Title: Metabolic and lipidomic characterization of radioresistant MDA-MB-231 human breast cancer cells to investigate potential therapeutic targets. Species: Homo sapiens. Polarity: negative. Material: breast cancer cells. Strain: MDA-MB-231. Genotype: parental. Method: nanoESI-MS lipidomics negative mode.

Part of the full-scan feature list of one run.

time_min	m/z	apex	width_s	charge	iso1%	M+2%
1.34	540.4	3.0e3	3	-	-	-
1.34	579.1	2.8e3	5	-	-	-
1.34	649.4	2.5e3	2	-	-	-
1.34	1093.7	2.4e3	4	1	101	-
1.35	596.4	6.6e3	2	-	-	-
1.35	806.8	5.3e3	3	-	-	-
1.35	632.2	4.7e3	9	-	-	-
1.35	836.4	4.6e3	7	-	-	-
1.35	511.1	4.3e3	7	-	-	-
1.35	591.3	4.0e3	12	-	-	-
1.35	718.7	3.4e3	2	-	-	-
1.35	804.6	3.3e3	7	-	-	-
1.35	748.6	3.2e3	2	-	-	-
1.35	540.2	3.2e3	7	-	-	-
1.35	635.0	3.2e3	7	-	-	-
1.35	658.9	2.7e3	7	-	-	-
1.35	819.4	2.5e3	6	-	-	-
1.35	1098.4	2.3e3	1	-	-	-
1.35	746.4	2.3e3	10	-	-	-
1.35	593.7	5.9e3	1	-	-	-
1.35	758.6	5.4e3	3	-	-	-
1.35	833.8	4.5e3	7	-	-	-
1.35	744.6	2.6e3	3	-	-	-
1.35	634.8	2.5e3	1	-	-	-
1.35	607.7	4.6e3	1	-	-	-
1.35	1068.9	3.6e3	5	1	74	-
1.35	643.0	3.4e3	6	-	-	-
1.35	861.6	3.4e3	4	-	-	-
1.35	1090.8	2.9e3	4	1	71	-
1.35	1087.3	2.9e3	6	1	109	-
1.35	1059.2	2.8e3	2	-	-	-
1.35	601.2	2.5e3	8	-	-	-
1.35	1093.3	2.4e3	4	-	-	-
1.35	591.9	4.5e3	4	-	-	-
1.35	509.4	4.4e3	2	-	-	-
1.35	606.0	3.4e3	4	-	-	-
1.35	632.5	3.4e3	2	-	-	-
1.35	1063.3	3.2e3	6	-	-	-
1.35	600.0	3.2e3	9	-	-	-
1.35	631.5	3.0e3	1	-	-	-
1.35	636.1	2.6e3	3	-	-	-
1.35	619.2	2.6e3	3	-	-	-
1.35	551.8	2.5e3	1	-	-	-
1.35	750.6	2.5e3	7	-	-	-
1.35	832.0	4.6e3	5	-	-	-
1.35	886.6	4.4e3	2	-	-	-
1.35	1064.0	4.3e3	4	1	101	-
1.35	1040.4	3.4e3	7	-	-	-
1.35	1063.9	3.3e3	3	-	-	-
1.35	732.3	2.4e3	10	-	-	-
1.35	509.7	2.3e3	1	-	-	-
1.36	1040.9	3.5e3	5	-	-	-
1.36	1069.2	3.4e3	3	-	-	-
1.36	597.5	3.1e3	2	-	-	-
1.36	746.6	2.9e3	2	-	-	-
1.36	1036.9	2.7e3	2	-	-	-
1.36	533.7	2.7e3	5	-	-	-
1.36	791.4	2.6e3	4	-	-	-
1.36	762.8	2.5e3	1	-	-	-
1.36	811.9	2.4e3	3	-	-	-
1.36	814.1	2.4e3	12	-	-	-
1.36	589.6	2.3e3	1	-	-	-
1.36	623.1	2.3e3	7	-	-	-
1.36	835.6	5.6e3	6	-	-	-
1.36	1064.4	4.5e3	13	1	96	-
1.36	863.8	4.4e3	2	-	-	-
1.36	834.4	4.0e3	11	-	-	-
1.36	1088.9	3.2e3	5	-	-	-
1.36	567.5	3.2e3	1	-	-	-
1.36	549.2	2.8e3	7	-	-	-
1.36	1085.1	2.8e3	2	1	88	-
1.36	605.0	2.8e3	1	-	-	-
1.36	764.5	2.7e3	7	-	-	-
1.36	601.1	2.6e3	4	-	-	-
1.36	1089.4	2.6e3	5	-	-	-
1.36	648.2	2.5e3	2	-	-	-
1.36	1035.6	2.5e3	4	-	-	-
1.36	577.1	2.4e3	2	-	-	-
1.36	1111.6	2.4e3	2	-	-	-
1.36	789.3	6.3e3	1	-	-	-
1.36	863.6	5.0e3	10	-	-	-
1.36	1067.1	4.4e3	3	-	-	-
1.36	614.2	4.3e3	4	-	-	-
1.36	577.7	4.1e3	2	-	-	-
1.36	1088.0	2.9e3	13	-	-	-
1.36	666.3	2.8e3	5	-	-	-
1.36	845.4	2.4e3	5	1	81	-
1.36	607.2	6.3e3	6	-	-	-
1.36	596.2	6.0e3	10	-	-	-
1.36	833.0	3.9e3	7	-	-	-
1.36	1064.9	3.5e3	2	-	-	-
1.36	1069.4	3.0e3	5	-	-	-
1.36	656.0	2.5e3	5	-	-	-
1.36	1014.5	2.5e3	2	1	71	-
1.37	615.6	5.5e3	2	-	-	-
1.37	631.1	5.1e3	4	-	-	-
1.37	810.3	4.9e3	17	1	67	-
1.37	833.6	4.8e3	6	-	-	-
1.37	1067.7	4.7e3	8	-	-	-
1.37	1085.8	2.8e3	5	1	92	-
1.37	1041.9	2.8e3	12	-	-	-
1.37	1110.8	2.8e3	3	-	-	-
1.37	594.9	5.3e3	6	-	-	-
1.37	612.9	5.2e3	7	-	-	-
1.37	614.2	4.3e3	13	-	-	-
1.37	718.5	3.7e3	3	-	-	-
1.37	830.7	3.0e3	5	-	-	-
1.37	1096.5	2.8e3	4	-	-	-
1.37	861.8	2.7e3	1	-	-	-
1.37	837.6	2.6e3	5	-	-	-
1.37	655.1	2.4e3	7	-	-	-
1.37	1092.5	2.4e3	6	-	-	-
1.37	636.6	2.4e3	3	-	-	-
1.37	1068.0	3.8e3	7	-	-	-
1.37	811.0	3.7e3	11	1	80	-
1.37	614.5	3.4e3	4	-	-	-
1.37	838.5	3.1e3	3	-	-	-
1.37	864.6	3.0e3	6	-	-	-
1.37	816.4	2.9e3	6	-	-	-
1.37	658.2	2.5e3	7	-	-	-
1.37	747.6	4.8e3	4	1	68	-
1.37	783.3	4.7e3	2	-	-	-
1.37	588.4	4.2e3	6	-	-	-
1.37	617.3	4.2e3	8	-	-	-
1.37	551.2	3.9e3	4	-	-	-
1.37	648.1	2.8e3	3	-	-	-
1.37	792.5	2.8e3	4	-	-	-
1.37	816.6	2.5e3	2	-	-	-
1.37	777.5	2.5e3	1	-	-	-
1.37	560.7	6.4e3	2	-	-	-
1.37	887.7	5.7e3	4	1	63	-
1.37	593.5	4.5e3	1	-	-	-
1.37	618.2	3.5e3	5	-	-	-
1.37	1052.7	2.9e3	1	-	-	-
1.37	1111.8	2.6e3	1	-	-	-
1.37	812.8	2.5e3	3	-	-	-
1.37	1085.4	2.5e3	3	-	-	-
1.37	1061.1	2.4e3	4	-	-	-
1.37	719.6	2.4e3	3	-	-	-
1.38	582.7	6.3e3	4	-	-	-
1.38	1040.0	3.6e3	4	-	-	-
1.38	533.3	3.5e3	3	-	-	-
1.38	576.0	3.3e3	6	-	-	-
1.38	509.6	3.1e3	1	-	-	-
1.38	639.6	3.1e3	3	-	-	-
1.38	620.1	2.9e3	7	-	-	-
1.38	1084.5	2.8e3	9	1	99	-
1.38	862.7	2.8e3	6	-	-	-
1.38	1059.3	2.6e3	2	-	-	-
1.38	1095.8	2.5e3	2	-	-	-
1.38	834.4	4.0e3	3	-	-	-
1.38	1088.6	3.6e3	8	-	-	-
1.38	762.4	3.4e3	6	1	53	-
1.38	1070.5	3.2e3	5	1	50	-
1.38	791.5	2.8e3	5	-	-	-
1.38	578.4	5.1e3	2	-	-	-
1.38	818.4	4.6e3	7	-	-	-
1.38	607.6	4.0e3	3	-	-	-
1.38	1068.6	3.9e3	5	-	-	-
1.38	579.3	3.4e3	4	-	-	-
1.38	1088.2	2.5e3	3	-	-	-
1.38	1092.0	2.4e3	6	-	-	-
1.38	534.4	5.2e3	4	-	-	-
1.38	810.1	5.0e3	4	-	-	-
1.38	1039.0	3.5e3	7	-	-	-
1.38	507.3	3.0e3	4	-	-	-
1.38	507.0	2.6e3	3	-	-	-
1.38	559.6	4.4e3	3	-	-	-
1.38	1065.8	4.3e3	5	1	94	-
1.38	606.3	3.9e3	3	-	-	-
1.38	634.3	3.4e3	5	-	-	-
1.38	567.7	3.2e3	1	-	-	-
1.38	748.6	2.9e3	2	-	-	-
1.38	1038.0	2.9e3	2	-	-	-
1.38	628.4	2.6e3	3	-	-	-
1.38	589.6	2.5e3	3	-	-	-
1.38	654.3	2.4e3	9	-	-	-
1.38	1083.4	2.4e3	7	-	-	-
1.39	833.0	4.1e3	3	-	-	-
1.39	782.2	2.6e3	11	-	-	-
1.39	649.1	2.6e3	2	-	-	-
1.39	835.7	5.0e3	2	-	-	-
1.39	1063.4	3.6e3	1	-	-	-
1.39	593.2	3.5e3	2	-	-	-
1.39	617.9	3.0e3	2	-	-	-
1.39	776.6	3.0e3	6	-	-	-
1.39	1089.6	2.9e3	6	1	91	-
1.39	1083.9	2.9e3	2	-	-	-
1.39	1042.6	2.6e3	6	1	67	-
1.39	746.7	2.5e3	2	-	-	-
1.39	589.9	4.2e3	7	-	-	-
1.39	558.0	3.9e3	2	-	-	-
1.39	1065.5	3.9e3	2	1	104	-
1.39	581.2	3.7e3	3	-	-	-
1.39	1068.6	3.5e3	3	1	82	-
1.39	888.7	2.8e3	2	-	-	-
1.39	666.2	2.8e3	4	-	-	-
1.39	656.3	2.6e3	9	-	-	-
1.39	604.8	2.5e3	6	-	-	-
1.39	732.4	2.4e3	2	-	-	-
1.39	640.2	4.7e3	6	-	-	-
1.39	595.9	4.0e3	1	-	-	-
1.39	615.5	3.9e3	3	-	-	-
1.39	597.5	3.0e3	2	-	-	-
1.39	812.3	2.9e3	8	1	62	-
1.39	626.7	2.8e3	2	-	-	-
1.39	864.6	2.7e3	3	-	-	-
1.39	837.5	2.7e3	2	-	-	-
1.39	636.9	2.5e3	3	-	-	-
1.39	1095.4	2.4e3	2	-	-	-
1.39	579.5	2.4e3	2	-	-	-
1.40	886.6	4.4e3	5	-	-	-
1.40	633.1	4.3e3	5	-	-	-
1.40	640.0	4.0e3	7	-	-	-
1.40	631.2	3.5e3	3	-	-	-
1.40	640.5	3.5e3	7	-	-	-
1.40	859.3	2.8e3	2	-	-	-
1.40	1012.7	2.7e3	1	-	-	-
1.40	811.7	2.6e3	3	-	-	-
1.40	838.5	2.6e3	4	-	-	-
1.40	1089.9	2.4e3	5	-	-	-
1.40	777.5	2.4e3	2	-	-	-
1.40	809.2	5.8e3	2	-	-	-
1.40	635.1	3.3e3	4	-	-	-
1.40	1039.2	3.2e3	3	-	-	-
1.40	818.8	3.1e3	2	-	-	-
1.40	642.3	2.9e3	5	-	-	-
1.40	1086.2	2.9e3	2	-	-	-
1.40	581.7	2.5e3	2	-	-	-
1.40	620.3	2.4e3	4	-	-	-
1.40	842.4	2.3e3	5	-	-	-
1.40	578.2	6.4e3	7	1	47	-
1.40	615.9	6.1e3	1	-	-	-
1.40	593.5	5.8e3	1	-	-	-
1.40	806.4	4.9e3	2	-	-	-
1.40	632.3	4.7e3	2	-	-	-
1.40	589.0	4.3e3	1	-	-	-
1.40	580.2	4.3e3	4	-	-	-
1.40	832.5	4.3e3	2	-	-	-
1.40	834.8	4.1e3	6	-	-	-
1.40	576.2	3.6e3	4	-	-	-
1.40	552.4	3.6e3	8	-	-	-
1.40	404.1	3.3e3	1	-	-	-
1.40	626.2	3.3e3	2	-	-	-
1.40	628.3	2.5e3	6	-	-	-
1.40	837.7	2.5e3	1	-	-	-
1.40	648.5	2.4e3	6	-	-	-
1.40	644.1	2.3e3	3	-	-	-
1.40	596.3	6.5e3	3	-	-	-
1.40	612.4	6.0e3	16	-	-	-
1.40	592.2	5.7e3	6	-	-	-
1.40	835.7	5.6e3	5	-	-	-
1.40	806.7	5.3e3	2	-	-	-
1.40	632.7	4.7e3	4	-	-	-
1.40	642.1	3.4e3	10	1	66	-
1.40	1062.3	3.4e3	4	-	-	-
1.40	1040.8	3.0e3	9	-	-	-
1.40	549.3	2.9e3	2	-	-	-
1.40	638.2	2.8e3	5	-	-	-
1.40	782.2	2.7e3	3	-	-	-
1.40	667.2	2.6e3	4	-	-	-
1.40	775.6	2.5e3	3	-	-	-
1.40	550.5	2.4e3	1	-	-	-
1.40	776.8	2.4e3	1	-	-	-
1.40	635.9	2.4e3	17	-	-	-
1.40	719.7	2.3e3	2	-	-	-
1.40	592.2	5.5e3	2	-	-	-
1.40	831.8	4.7e3	8	-	-	-
1.40	557.3	4.7e3	2	-	-	-
1.40	790.6	4.2e3	3	-	-	-
1.40	612.9	3.9e3	2	-	-	-
1.40	757.4	3.4e3	2	-	-	-
1.40	831.0	3.3e3	3	-	-	-
1.40	591.6	2.8e3	3	-	-	-
1.41	808.9	6.5e3	1	1	83	-
1.41	789.1	5.6e3	2	-	-	-
1.41	818.5	4.8e3	4	-	-	-
1.41	1066.9	4.3e3	7	-	-	-
1.41	550.4	3.6e3	5	-	-	-
1.41	750.6	2.9e3	2	-	-	-
1.41	624.1	2.8e3	7	-	-	-
1.41	636.3	2.8e3	1	-	-	-
1.41	812.5	2.7e3	9	-	-	-
1.41	784.4	5.4e3	2	-	-	-
1.41	613.2	5.0e3	4	-	-	-
1.41	616.8	4.8e3	6	-	-	-
1.41	1090.9	3.0e3	2	-	-	-
1.41	659.0	3.0e3	5	-	-	-
1.41	634.5	2.6e3	3	-	-	-
1.41	636.1	2.5e3	3	-	-	-
1.41	568.3	6.1e3	5	-	-	-
1.41	509.0	5.9e3	4	1	52	-
1.41	582.1	4.7e3	1	-	-	-
1.41	606.3	3.9e3	2	-	-	-
1.41	641.1	3.1e3	5	-	-	-
1.41	577.1	2.9e3	8	-	-	-
1.41	532.6	2.5e3	3	-	-	-
1.41	643.2	2.4e3	2	-	-	-
1.41	533.6	2.3e3	3	-	-	-
1.41	885.6	6.6e3	3	1	70	-
1.41	758.9	5.0e3	2	-	-	-
1.41	863.6	4.6e3	3	1	66	-
1.41	789.6	4.6e3	4	-	-	-
1.41	747.6	4.1e3	6	-	-	-
1.41	533.1	4.0e3	5	-	-	-
1.41	577.5	3.2e3	1	-	-	-
1.41	1060.7	2.8e3	1	-	-	-
1.41	508.3	2.7e3	7	-	-	-
1.41	619.1	2.6e3	2	-	-	-
1.41	656.4	2.5e3	2	-	-	-
1.41	774.5	2.5e3	3	-	-	-
1.41	506.7	2.4e3	1	-	-	-
1.41	540.5	2.4e3	1	-	-	-
1.41	619.3	2.3e3	1	-	-	-
1.41	762.9	3.4e3	3	-	-	-
1.41	764.5	2.7e3	2	-	-	-
1.43	785.5	6.3e3	1	-	-	-
1.43	535.4	6.2e3	1	-	-	-
1.43	538.6	2.7e3	1	-	-	-
1.44	534.4	2.6e3	1	-	-	-
1.45	633.4	4.1e3	1	-	-	-
1.45	647.9	3.0e3	8	-	-	-
1.45	719.7	2.5e3	4	-	-	-
1.45	404.2	2.3e3	3	-	-	-
1.45	607.7	6.2e3	1	-	-	-
1.45	568.1	6.0e3	3	-	-	-
1.45	606.5	6.0e3	2	-	-	-
1.45	539.1	5.1e3	2	-	-	-
1.45	594.9	5.1e3	2	-	-	-
1.45	615.5	4.6e3	1	-	-	-
1.45	887.6	4.5e3	2	1	46	-
1.45	534.1	4.1e3	3	-	-	-
1.45	616.8	3.9e3	2	-	-	-
1.45	614.9	3.5e3	6	-	-	-
1.45	580.5	3.3e3	1	-	-	-
1.45	641.9	3.2e3	1	-	-	-
1.45	551.0	3.1e3	5	-	-	-
1.45	888.6	2.8e3	4	-	-	-
1.45	776.6	2.7e3	2	-	-	-
1.45	622.1	2.5e3	2	-	-	-
1.45	814.0	2.3e3	2	-	-	-
1.45	759.0	5.8e3	9	-	-	-
1.45	633.0	5.3e3	2	-	-	-
1.45	557.4	4.7e3	1	-	-	-
1.45	588.6	4.3e3	1	-	-	-
1.45	863.8	4.0e3	4	-	-	-
1.45	631.8	3.9e3	2	-	-	-
1.45	783.3	3.9e3	3	-	-	-
1.45	818.6	3.9e3	1	-	-	-
1.45	831.1	3.9e3	3	-	-	-
1.45	576.1	3.7e3	3	-	-	-
1.45	593.2	3.1e3	2	-	-	-
1.45	599.7	3.1e3	3	-	-	-
1.45	626.0	3.1e3	2	-	-	-
1.45	628.2	3.0e3	8	-	-	-
1.45	862.6	2.8e3	2	-	-	-
1.45	654.8	2.8e3	2	-	-	-
1.45	638.0	2.4e3	11	-	-	-
1.45	1059.7	2.4e3	2	-	-	-
1.45	831.7	6.3e3	4	-	-	-
1.45	1064.3	4.1e3	14	-	-	-
1.45	617.7	3.9e3	4	-	-	-
1.45	836.3	3.9e3	3	-	-	-
1.45	1040.3	3.0e3	2	-	-	-
1.45	718.7	3.0e3	3	-	-	-
1.45	623.8	3.0e3	5	-	-	-
1.45	510.0	2.9e3	4	-	-	-
1.45	551.4	2.9e3	2	-	-	-
1.45	619.9	2.7e3	6	-	-	-
1.45	623.1	2.6e3	2	-	-	-
1.45	605.7	2.5e3	3	-	-	-
1.45	548.2	2.5e3	1	-	-	-
1.46	616.3	6.3e3	1	-	-	-
1.46	534.5	5.3e3	2	-	-	-
1.46	784.3	5.3e3	1	-	-	-
1.46	550.1	4.4e3	5	-	-	-
1.46	598.1	4.3e3	2	-	-	-
1.46	1062.6	3.6e3	2	-	-	-
1.46	597.1	3.3e3	3	-	-	-
1.46	506.9	3.2e3	4	-	-	-
1.46	629.8	2.6e3	1	-	-	-
1.46	577.5	2.6e3	1	-	-	-
1.46	656.9	2.4e3	6	1	67	-
1.46	1113.0	2.4e3	5	-	-	-
1.46	609.5	6.6e3	2	-	-	-
1.46	630.9	5.3e3	2	-	-	-
1.46	1066.5	4.8e3	4	-	-	-
1.46	1066.3	4.6e3	2	-	-	-
1.46	627.0	3.1e3	3	-	-	-
1.46	1038.4	3.0e3	1	-	-	-
1.46	889.6	2.7e3	7	-	-	-
1.46	810.9	2.7e3	2	-	-	-
1.46	782.0	2.6e3	3	-	-	-
1.46	1056.8	2.5e3	2	-	-	-
1.46	1067.9	2.5e3	1	-	-	-
1.46	811.7	2.4e3	2	-	-	-
1.46	789.2	5.7e3	6	-	-	-
1.46	567.8	4.8e3	2	-	-	-
1.46	589.6	3.5e3	4	-	-	-
1.46	830.7	3.1e3	5	-	-	-
